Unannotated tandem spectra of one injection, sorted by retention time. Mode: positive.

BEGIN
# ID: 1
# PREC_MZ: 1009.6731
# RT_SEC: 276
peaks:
1) 379.199 (92)
2) 385.064 (81)
3) 437.209 (99)
4) 463.298 (72)
5) 465.316 (81)
6) 479.243 (72)
7) 483.775 (72)
8) 497.270 (145)
9) 519.262 (999)
10) 520.264 (352)
11) 521.274 (97)
12) 533.393 (78)
13) 535.316 (168)
14) 537.351 (90)
15) 549.339 (125)
16) 563.333 (74)
17) 571.323 (103)
18) 1005.566 (74)
END

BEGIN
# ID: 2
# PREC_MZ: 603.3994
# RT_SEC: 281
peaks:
1) 269.159 (146)
2) 307.206 (110)
3) 309.180 (138)
4) 325.212 (266)
5) 334.163 (168)
6) 353.213 (144)
7) 409.279 (248)
8) 437.337 (168)
9) 438.344 (114)
10) 519.271 (104)
11) 521.389 (487)
12) 522.401 (330)
13) 531.249 (114)
14) 543.375 (893)
15) 544.381 (490)
16) 545.388 (108)
17) 600.374 (124)
18) 603.402 (999)
END

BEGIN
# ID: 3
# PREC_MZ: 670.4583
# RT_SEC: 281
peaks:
1) 157.107 (16)
2) 337.203 (17)
3) 361.229 (13)
4) 422.751 (13)
5) 423.341 (13)
6) 424.732 (13)
7) 425.245 (13)
8) 465.368 (14)
9) 483.365 (15)
10) 485.268 (13)
11) 517.311 (13)
12) 518.834 (13)
13) 519.256 (28)
14) 556.760 (15)
15) 603.396 (15)
16) 664.114 (16)
17) 667.433 (44)
18) 670.454 (999)
END

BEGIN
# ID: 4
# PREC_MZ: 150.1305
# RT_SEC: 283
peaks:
1) 120.082 (25)
2) 134.097 (112)
3) 135.105 (475)
4) 136.110 (65)
5) 150.129 (999)
END

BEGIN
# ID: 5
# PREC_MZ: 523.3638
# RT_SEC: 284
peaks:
1) 204.124 (8)
2) 211.093 (9)
3) 212.094 (6)
4) 225.105 (7)
5) 264.120 (6)
6) 313.276 (18)
7) 344.186 (10)
8) 381.198 (6)
9) 386.213 (9)
10) 481.246 (75)
11) 482.255 (15)
12) 505.240 (5)
13) 519.253 (55)
14) 520.262 (172)
15) 521.341 (162)
16) 523.357 (999)
END

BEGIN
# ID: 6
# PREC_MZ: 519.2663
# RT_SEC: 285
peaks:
1) 243.125 (11)
2) 251.047 (49)
3) 262.140 (12)
4) 307.119 (11)
5) 308.116 (44)
6) 363.171 (49)
7) 364.163 (19)
8) 404.197 (12)
9) 425.186 (17)
10) 456.311 (15)
11) 457.309 (16)
12) 481.243 (92)
13) 482.240 (17)
14) 515.079 (13)
15) 515.311 (15)
16) 516.331 (31)
17) 517.346 (48)
18) 519.259 (999)
END

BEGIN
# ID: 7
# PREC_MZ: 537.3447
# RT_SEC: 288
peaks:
1) 204.141 (36)
2) 213.075 (145)
3) 236.129 (37)
4) 276.125 (36)
5) 285.130 (37)
6) 363.168 (62)
7) 365.197 (38)
8) 421.255 (43)
9) 423.199 (84)
10) 425.210 (73)
11) 441.214 (37)
12) 475.301 (111)
13) 477.309 (214)
14) 478.319 (46)
15) 497.275 (306)
16) 498.284 (77)
17) 535.323 (331)
18) 537.337 (999)
END

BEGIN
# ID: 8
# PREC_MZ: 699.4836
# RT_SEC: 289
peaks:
1) 335.218 (537)
2) 385.236 (341)
3) 401.225 (411)
4) 526.251 (291)
5) 638.429 (291)
6) 655.339 (284)
7) 667.931 (303)
8) 681.484 (291)
9) 696.422 (436)
10) 697.435 (999)
END

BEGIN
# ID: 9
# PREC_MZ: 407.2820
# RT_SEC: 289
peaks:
1) 183.026 (162)
2) 295.152 (999)
3) 296.151 (92)
4) 405.315 (52)
END

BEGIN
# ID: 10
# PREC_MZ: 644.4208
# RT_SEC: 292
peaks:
1) 320.145 (76)
2) 360.145 (158)
3) 391.291 (112)
4) 435.222 (65)
5) 472.265 (238)
6) 473.267 (89)
7) 497.275 (249)
8) 498.281 (69)
9) 532.288 (107)
10) 533.286 (66)
11) 584.388 (284)
12) 585.386 (185)
13) 586.405 (140)
14) 618.433 (237)
15) 619.433 (83)
16) 641.422 (76)
17) 642.427 (101)
18) 644.415 (999)
END

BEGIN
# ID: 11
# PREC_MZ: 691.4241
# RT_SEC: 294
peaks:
1) 175.135 (16)
2) 313.199 (12)
3) 333.186 (11)
4) 361.228 (11)
5) 389.255 (26)
6) 441.273 (19)
7) 447.291 (29)
8) 465.155 (14)
9) 505.336 (28)
10) 546.387 (11)
11) 563.372 (12)
12) 564.368 (16)
13) 577.420 (11)
14) 621.405 (14)
15) 650.469 (13)
16) 677.603 (11)
17) 689.446 (32)
18) 691.419 (999)
END

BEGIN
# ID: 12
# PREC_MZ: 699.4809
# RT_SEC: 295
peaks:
1) 352.174 (8)
2) 385.244 (12)
3) 401.230 (15)
4) 423.184 (11)
5) 449.303 (9)
6) 497.270 (10)
7) 564.792 (9)
8) 582.701 (13)
9) 616.444 (12)
10) 632.404 (14)
11) 633.414 (9)
12) 635.384 (19)
13) 638.447 (14)
14) 641.424 (10)
15) 683.600 (8)
16) 696.437 (13)
17) 697.452 (23)
18) 699.472 (999)
END

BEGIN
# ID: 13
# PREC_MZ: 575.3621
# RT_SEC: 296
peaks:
1) 251.095 (131)
2) 252.098 (40)
3) 269.101 (42)
4) 291.091 (45)
5) 293.171 (33)
6) 331.232 (40)
7) 349.173 (35)
8) 351.101 (65)
9) 403.209 (117)
10) 461.294 (92)
11) 462.290 (43)
12) 463.232 (276)
13) 464.238 (46)
14) 515.332 (148)
15) 516.339 (51)
16) 572.391 (98)
17) 573.432 (942)
18) 575.357 (999)
END

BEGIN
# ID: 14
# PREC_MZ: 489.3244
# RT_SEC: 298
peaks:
1) 265.071 (60)
2) 266.076 (10)
3) 377.193 (255)
4) 378.201 (45)
5) 379.201 (47)
6) 449.262 (9)
7) 485.364 (11)
8) 486.365 (18)
9) 487.347 (27)
10) 489.318 (999)
END

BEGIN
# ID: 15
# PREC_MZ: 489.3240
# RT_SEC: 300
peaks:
1) 207.132 (83)
2) 265.065 (94)
3) 377.198 (336)
4) 378.200 (149)
5) 431.315 (53)
6) 445.276 (51)
7) 460.360 (106)
8) 485.381 (647)
9) 486.382 (989)
10) 487.382 (421)
11) 489.322 (999)
END

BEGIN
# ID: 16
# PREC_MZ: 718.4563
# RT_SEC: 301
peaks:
1) 242.153 (92)
2) 270.157 (154)
3) 288.159 (195)
4) 295.131 (113)
5) 303.167 (99)
6) 316.154 (91)
7) 334.164 (303)
8) 370.196 (90)
9) 486.277 (151)
10) 542.346 (144)
11) 544.278 (106)
12) 602.356 (172)
13) 656.418 (272)
14) 658.427 (652)
15) 659.424 (289)
16) 660.444 (91)
17) 716.434 (231)
18) 718.451 (999)
END

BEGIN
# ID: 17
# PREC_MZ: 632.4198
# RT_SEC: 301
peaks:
1) 205.086 (71)
2) 233.079 (79)
3) 244.133 (87)
4) 251.096 (138)
5) 305.167 (59)
6) 308.153 (136)
7) 460.265 (168)
8) 461.272 (52)
9) 516.322 (87)
10) 518.277 (64)
11) 520.284 (88)
12) 570.373 (69)
13) 572.388 (340)
14) 573.399 (169)
15) 574.397 (51)
16) 575.346 (97)
17) 630.398 (157)
18) 632.412 (999)
END

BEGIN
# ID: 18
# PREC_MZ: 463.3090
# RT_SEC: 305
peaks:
1) 351.178 (152)
2) 352.185 (30)
3) 407.237 (16)
4) 460.326 (15)
5) 461.338 (6)
6) 463.305 (999)
END

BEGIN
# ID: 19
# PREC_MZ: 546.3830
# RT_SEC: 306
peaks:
1) 165.054 (19)
2) 183.068 (66)
3) 207.071 (27)
4) 225.078 (18)
5) 243.088 (20)
6) 317.166 (23)
7) 376.184 (18)
8) 377.192 (76)
9) 432.244 (80)
10) 433.241 (23)
11) 434.252 (100)
12) 435.256 (36)
13) 437.211 (135)
14) 489.317 (187)
15) 490.318 (52)
16) 543.423 (289)
17) 544.369 (324)
18) 546.375 (999)
END

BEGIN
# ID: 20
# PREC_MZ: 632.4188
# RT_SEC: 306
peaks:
1) 150.129 (113)
2) 260.128 (46)
3) 266.140 (55)
4) 293.174 (133)
5) 306.136 (67)
6) 308.145 (48)
7) 379.215 (51)
8) 458.262 (65)
9) 460.264 (95)
10) 516.320 (66)
11) 520.288 (47)
12) 570.380 (105)
13) 572.389 (227)
14) 573.393 (71)
15) 575.357 (105)
16) 629.415 (72)
17) 630.412 (162)
18) 632.412 (999)
END

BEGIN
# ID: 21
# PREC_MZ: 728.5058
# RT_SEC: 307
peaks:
1) 300.163 (26)
2) 306.173 (19)
3) 318.168 (14)
4) 328.154 (14)
5) 346.169 (70)
6) 347.167 (11)
7) 364.176 (22)
8) 365.185 (14)
9) 463.288 (12)
10) 559.304 (10)
11) 610.416 (10)
12) 649.476 (17)
13) 670.432 (88)
14) 671.450 (45)
15) 672.442 (13)
16) 725.485 (13)
17) 726.482 (10)
18) 728.499 (999)
END

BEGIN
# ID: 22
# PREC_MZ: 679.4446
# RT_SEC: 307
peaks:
1) 279.092 (114)
2) 297.094 (63)
3) 393.157 (100)
4) 394.151 (51)
5) 465.250 (50)
6) 505.278 (449)
7) 506.283 (162)
8) 507.280 (52)
9) 548.387 (165)
10) 549.385 (50)
11) 565.298 (183)
12) 566.306 (49)
13) 617.406 (301)
14) 618.414 (101)
15) 619.406 (56)
16) 676.436 (68)
17) 677.426 (999)
18) 679.451 (312)
END

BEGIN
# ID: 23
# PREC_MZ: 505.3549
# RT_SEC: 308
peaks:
1) 281.107 (33)
2) 293.189 (18)
3) 324.873 (20)
4) 329.202 (21)
5) 344.308 (25)
6) 359.264 (20)
7) 379.315 (25)
8) 391.212 (80)
9) 392.206 (34)
10) 393.225 (126)
11) 394.219 (25)
12) 463.333 (17)
13) 484.447 (23)
14) 501.343 (15)
15) 502.351 (24)
16) 503.339 (415)
17) 505.350 (999)
END

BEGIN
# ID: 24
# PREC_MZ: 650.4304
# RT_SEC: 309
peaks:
1) 223.101 (228)
2) 241.110 (245)
3) 280.154 (165)
4) 283.119 (189)
5) 474.284 (158)
6) 475.292 (219)
7) 477.250 (279)
8) 534.305 (190)
9) 535.308 (226)
10) 537.268 (175)
11) 586.405 (194)
12) 587.414 (293)
13) 588.417 (145)
14) 589.375 (456)
15) 590.384 (250)
16) 646.433 (458)
17) 647.433 (999)
18) 648.437 (476)
END

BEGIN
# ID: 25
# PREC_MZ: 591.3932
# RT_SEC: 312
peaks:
1) 333.183 (9)
2) 349.122 (8)
3) 350.134 (5)
4) 367.135 (28)
5) 368.146 (8)
6) 405.189 (9)
7) 461.251 (17)
8) 462.270 (8)
9) 472.982 (6)
10) 479.261 (173)
11) 480.264 (55)
12) 481.261 (13)
13) 517.312 (14)
14) 535.332 (5)
15) 536.330 (5)
16) 588.410 (10)
17) 589.401 (10)
18) 591.386 (999)
END

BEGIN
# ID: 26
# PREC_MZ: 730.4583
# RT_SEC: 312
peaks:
1) 242.149 (250)
2) 260.165 (280)
3) 288.160 (286)
4) 300.152 (357)
5) 304.155 (218)
6) 306.171 (814)
7) 324.179 (225)
8) 500.296 (366)
9) 558.306 (243)
10) 612.422 (505)
11) 620.339 (282)
12) 670.432 (474)
13) 671.447 (498)
14) 672.447 (999)
15) 673.445 (257)
16) 727.486 (407)
17) 728.494 (751)
18) 730.453 (756)
END

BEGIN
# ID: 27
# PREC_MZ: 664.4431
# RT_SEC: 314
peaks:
1) 150.130 (112)
2) 209.083 (56)
3) 212.120 (315)
4) 213.124 (65)
5) 407.215 (65)
6) 409.218 (198)
7) 455.360 (61)
8) 477.351 (176)
9) 505.344 (80)
10) 506.357 (55)
11) 551.292 (56)
12) 582.436 (55)
13) 602.396 (252)
14) 603.408 (107)
15) 660.459 (66)
16) 661.463 (152)
17) 662.428 (469)
18) 664.445 (999)
END

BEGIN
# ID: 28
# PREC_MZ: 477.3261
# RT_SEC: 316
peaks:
1) 125.086 (72)
2) 135.072 (66)
3) 153.088 (691)
4) 154.090 (66)
5) 171.102 (760)
6) 172.106 (54)
7) 253.123 (37)
8) 305.236 (323)
9) 306.239 (66)
10) 365.270 (999)
11) 366.274 (173)
12) 417.384 (557)
13) 418.387 (170)
14) 419.391 (31)
15) 474.451 (51)
16) 475.451 (44)
END

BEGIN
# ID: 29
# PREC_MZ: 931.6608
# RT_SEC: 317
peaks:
1) 153.088 (43)
2) 171.101 (71)
3) 305.234 (27)
4) 365.269 (102)
5) 417.383 (53)
6) 474.452 (60)
7) 475.452 (29)
8) 477.418 (999)
9) 478.421 (291)
10) 479.429 (73)
END

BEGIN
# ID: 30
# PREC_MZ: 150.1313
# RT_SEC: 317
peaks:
1) 120.106 (35)
2) 122.119 (25)
3) 134.125 (195)
4) 135.133 (999)
5) 136.136 (103)
END

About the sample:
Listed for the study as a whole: unidentified soil organisms, unidentified plant colonizing microorganisms
Mass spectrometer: micrOTOF-Q II
Preparation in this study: Swabs soaked in ethyl acetate used to sample plant surfaces and soil; extracts analysed by LC-MS on a micrOTOF-Q II.
Sample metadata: material: leaf swab; extract: ethyl acetate
Data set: Tomato Plant 3D Swabs with controls
Accession: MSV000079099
